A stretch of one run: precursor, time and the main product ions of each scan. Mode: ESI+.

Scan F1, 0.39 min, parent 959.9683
- > 30 %: 959.9706
- 5–30 %: 143.0489,321.9005,522.8570,547.8694,548.4877,560.8523,672.8493,721.7570,727.0812,760.2084,773.7726,796.7002,921.9989,957.9969
- ≤ 5 %: 155.0342,592.6979,677.9641

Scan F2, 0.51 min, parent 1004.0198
- > 30 %: 943.9984
- 5–30 %: 85.0818,780.7254,791.7613,943.9057,944.9879
- ≤ 5 %: 676.8547,728.7783,729.6167,735.9209,833.5917,866.6360,886.7821,939.3997,945.0490,945.9998,946.9909,961.8236

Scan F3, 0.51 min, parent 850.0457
- > 30 %: 807.9991
- 5–30 %: 83.0192,250.9155,276.9654,300.9274,301.9302,319.9223,368.9825,407.9393,411.9370,416.8730,432.9481,563.9669,635.9642,736.9356,785.3953,808.9409,808.9996

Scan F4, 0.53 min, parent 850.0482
- > 30 %: 808.0027,850.0607
- 5–30 %: 237.9483,245.9234,299.9266,359.9508,389.9551,395.9311,480.9796,523.9469,583.9711,589.1371,655.9758,675.9916,676.9748,808.6818,808.9981,810.0037

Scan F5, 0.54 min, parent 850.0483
- > 30 %: 807.9947,850.0583
- 5–30 %: 299.9323,320.9153,340.9766,425.1437,451.9554,474.9660,525.9574,541.9611,543.9630,563.9609,675.9835,681.7055,693.9921,785.6588,808.9853
- ≤ 5 %: 245.9320

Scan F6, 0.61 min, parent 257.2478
- > 30 %: 173.9853
- 5–30 %: 132.9603,150.9232,150.9686,153.9923,155.9462,155.9722,176.0214,190.9627,191.9908,192.9784,195.0154,203.0074,214.9640,214.9860,215.9985,239.1245
- ≤ 5 %: 209.9846

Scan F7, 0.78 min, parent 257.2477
- > 30 %: 132.9550,155.9736,173.9850
- 5–30 %: 83.0188,147.0251,160.9055,174.9943,177.0036,196.9962,210.9837,214.1320,214.9879,215.9944,221.9777,232.9841,239.1541,240.1448,257.2443

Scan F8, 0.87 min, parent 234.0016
- > 30 %: 192.9754
- 5–30 %: 96.1308,100.9901,118.0625,118.0999,132.9573,145.9667,148.9727,150.9715,174.9701,191.9708,193.0386,193.8888,195.0442,209.9856,210.9793,215.9896,227.0934

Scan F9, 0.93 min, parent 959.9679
- > 30 %: 959.9661
- 5–30 %: 175.9919,319.9209,350.8872,367.9274,423.9225,467.8145,540.7812,543.9566,657.9745,688.6437,700.8396,740.6426,801.5541,915.0684,922.0216,941.9948,958.0231

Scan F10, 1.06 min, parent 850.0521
- > 30 %: 808.0011
- 5–30 %: 236.9598,245.9385,263.9478,267.0114,291.9367,312.9937,322.9334,451.9500,461.0069,474.8076,540.8318,635.8140,695.9774,739.6360,808.9963,818.2802,850.0463

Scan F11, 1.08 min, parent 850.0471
- > 30 %: 807.9994
- 5–30 %: 173.9859,228.9079,319.9304,341.9524,354.9267,523.9535,543.9612,583.9800,605.9568,626.9331,666.7910,738.8166,789.9464,808.3517,850.0438
- ≤ 5 %: 411.9456,717.0231

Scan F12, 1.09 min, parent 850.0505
- > 30 %: 807.9952,850.0469
- 5–30 %: 125.9956,175.9920,232.9176,236.9619,245.9308,246.9183,259.9462,263.9505,339.9422,409.9424,451.9541,544.9773,563.9795,675.9714,808.1795,808.9922

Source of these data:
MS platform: maXis
This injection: run type: blank
Study: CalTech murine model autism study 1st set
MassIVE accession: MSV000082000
